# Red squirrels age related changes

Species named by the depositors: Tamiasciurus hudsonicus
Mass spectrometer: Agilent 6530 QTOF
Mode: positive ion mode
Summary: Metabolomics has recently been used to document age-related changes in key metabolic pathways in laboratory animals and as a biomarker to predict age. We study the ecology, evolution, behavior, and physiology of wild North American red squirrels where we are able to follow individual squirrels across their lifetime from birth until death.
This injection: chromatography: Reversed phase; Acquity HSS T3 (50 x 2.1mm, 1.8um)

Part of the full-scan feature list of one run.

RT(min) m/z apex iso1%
19.07 226.112 5.1e3 27
19.07 451.217 4.4e3 35
19.07 144.060 3.6e3 -
19.07 327.140 3.5e3 -
19.07 123.046 3.4e3 -
19.07 230.049 3.0e3 -
19.07 357.205 1.8e4 25
19.07 143.560 1.7e4 -
19.07 233.154 9.8e3 14
19.07 286.112 8.7e3 -
19.07 333.103 7.8e3 26
19.07 302.083 5.6e3 23
19.07 345.115 4.4e3 26
19.07 829.806 4.0e3 -
19.07 161.133 3.6e3 -
19.07 318.138 3.5e3 -
19.08 255.136 1.5e4 20
19.08 519.329 1.3e4 33
19.08 335.221 1.1e4 26
19.08 479.337 9.5e3 41
19.08 309.130 3.1e3 27
19.08 461.326 3.1e3 37
19.10 359.221 8.3e3 27
19.10 301.216 3.8e3 33
19.11 265.178 3.8e3 -
19.12 488.300 1.7e4 30
19.12 430.295 5.9e3 37
19.12 399.215 5.1e3 32
19.12 328.230 4.7e3 33
19.13 448.307 1.5e4 33
19.13 143.962 7.1e3 -
19.13 252.635 5.9e3 -
19.15 512.331 3.4e3 -
19.15 389.230 3.1e3 27
19.16 947.931 3.0e3 -
19.17 409.177 1.4e4 20
19.17 387.195 9.5e3 26
19.18 394.295 4.5e3 -
19.19 948.349 3.0e3 -
19.21 365.278 9.1e3 24
